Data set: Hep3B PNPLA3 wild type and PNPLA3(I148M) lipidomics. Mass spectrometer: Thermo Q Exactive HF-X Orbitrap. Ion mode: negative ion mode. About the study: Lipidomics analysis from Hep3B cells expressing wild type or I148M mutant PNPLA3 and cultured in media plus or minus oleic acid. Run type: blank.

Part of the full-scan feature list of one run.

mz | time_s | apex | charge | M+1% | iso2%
280.8985 | 1316 | 3.2e4 | - | - | -
522.9147 | 1316 | 3.4e4 | - | - | -
776.7938 | 1316 | 3.2e4 | - | - | -
593.4430 | 1316 | 3.1e4 | - | - | -
819.8180 | 1316 | 3.0e4 | - | - | -
511.4367 | 1316 | 2.5e4 | - | - | -
327.2904 | 1317 | 3.0e4 | - | - | -
804.8276 | 1317 | 2.7e4 | - | - | -
643.5347 | 1317 | 2.3e4 | - | - | -
206.9723 | 1318 | 3.7e4 | - | - | -
302.8274 | 1318 | 3.0e4 | - | - | -
735.7230 | 1319 | 3.7e4 | - | - | -
815.5639 | 1319 | 3.1e4 | - | - | -
598.5492 | 1319 | 2.9e4 | - | - | -
1044.8569 | 1319 | 2.7e4 | - | - | -
247.8195 | 1319 | 2.3e4 | - | - | -
815.8606 | 1320 | 3.7e4 | - | - | -
792.8606 | 1320 | 3.5e4 | - | - | -
443.3730 | 1320 | 3.5e4 | - | - | -
456.4142 | 1320 | 3.5e4 | - | - | -
369.9648 | 1320 | 3.2e4 | - | - | -
701.6168 | 1321 | 3.3e4 | - | - | -
313.2388 | 1322 | 3.7e4 | - | - | -
658.4781 | 1322 | 3.7e4 | - | - | -
859.8847 | 1322 | 3.7e4 | - | - | -
243.1964 | 1322 | 2.9e4 | - | - | -
520.9328 | 1323 | 3.8e4 | - | - | -
525.4904 | 1323 | 3.4e4 | - | - | -
201.9404 | 1323 | 2.9e4 | - | - | -
566.9011 | 1323 | 2.8e4 | - | - | -
451.4157 | 1324 | 3.6e4 | - | - | -
226.9109 | 1324 | 3.3e4 | - | - | -
439.8887 | 1324 | 3.2e4 | - | - | -
521.4933 | 1324 | 3.1e4 | - | - | -
739.7185 | 1324 | 3.1e4 | - | - | -
485.4028 | 1324 | 2.5e4 | - | - | -
386.9400 | 1325 | 3.5e4 | - | - | -
362.9406 | 1325 | 3.5e4 | - | - | -
294.9821 | 1325 | 3.4e4 | - | - | -
209.1180 | 1325 | 2.7e4 | - | - | -
503.8818 | 1325 | 2.7e4 | - | - | -
317.9512 | 1325 | 2.1e4 | - | - | -
595.5685 | 1326 | 2.7e4 | - | - | -
731.7655 | 1326 | 3.4e4 | - | - | -
359.0708 | 1326 | 3.3e4 | - | - | -
801.8449 | 1327 | 3.5e4 | - | - | -
364.8799 | 1328 | 3.4e4 | - | - | -
546.9272 | 1328 | 2.7e4 | - | - | -
829.8767 | 1329 | 3.5e4 | - | - | -
250.1089 | 1330 | 3.7e4 | - | - | -
313.2387 | 1330 | 2.6e4 | - | - | -
483.4699 | 1330 | 2.4e4 | - | - | -
463.3256 | 1330 | 2.2e4 | - | - | -
520.8931 | 1330 | 2.2e4 | - | - | -
317.9514 | 1331 | 3.0e4 | - | - | -
874.9051 | 1331 | 2.5e4 | - | - | -
441.3953 | 1332 | 3.8e4 | - | - | -
401.9255 | 1332 | 3.4e4 | - | - | -
245.9008 | 1332 | 3.4e4 | - | - | -
233.9359 | 1332 | 2.5e4 | - | - | -
774.6456 | 1333 | 3.8e4 | - | - | -
525.4519 | 1333 | 2.3e4 | - | - | -
215.0924 | 1333 | 1.9e4 | - | - | -
231.9854 | 1334 | 3.7e4 | - | - | -
231.9248 | 1334 | 3.4e4 | - | - | -
479.4471 | 1334 | 3.1e4 | - | - | -
229.0900 | 1334 | 2.1e4 | - | - | -
819.8176 | 1335 | 3.5e4 | - | - | -
299.2592 | 1335 | 3.2e4 | - | - | -
617.5184 | 1335 | 3.0e4 | - | - | -
1030.8768 | 1335 | 3.0e4 | - | - | -
658.4781 | 1335 | 2.9e4 | - | - | -
627.5394 | 1335 | 3.3e4 | - | - | -
613.5662 | 1335 | 3.3e4 | - | - | -
705.5727 | 1335 | 3.3e4 | - | - | -
643.5346 | 1336 | 3.7e4 | - | - | -
1097.8608 | 1336 | 2.7e4 | - | - | -
401.3261 | 1336 | 2.4e4 | - | - | -
748.7642 | 1337 | 3.8e4 | - | - | -
215.0046 | 1337 | 3.5e4 | - | - | -
290.8659 | 1337 | 3.5e4 | - | - | -
688.9575 | 1337 | 3.2e4 | - | - | -
846.8749 | 1337 | 3.0e4 | - | - | -
430.9268 | 1337 | 2.8e4 | - | - | -
595.5683 | 1338 | 3.3e4 | - | - | -
364.8796 | 1338 | 2.7e4 | - | - | -
847.8490 | 1338 | 2.6e4 | - | - | -
458.3917 | 1339 | 3.5e4 | - | - | -
525.4901 | 1339 | 3.4e4 | - | - | -
296.8928 | 1339 | 3.3e4 | - | - | -
730.6572 | 1340 | 3.8e4 | - | - | -
386.9396 | 1340 | 3.5e4 | - | - | -
212.9989 | 1340 | 2.5e4 | - | - | -
285.2073 | 1341 | 2.9e4 | - | - | -
250.1089 | 1341 | 2.7e4 | - | - | -
241.1082 | 1341 | 2.6e4 | - | - | -
687.4849 | 1342 | 3.4e4 | - | - | -
522.9145 | 1342 | 2.8e4 | - | - | -
546.9267 | 1343 | 3.2e4 | - | - | -
485.4028 | 1343 | 2.8e4 | - | - | -
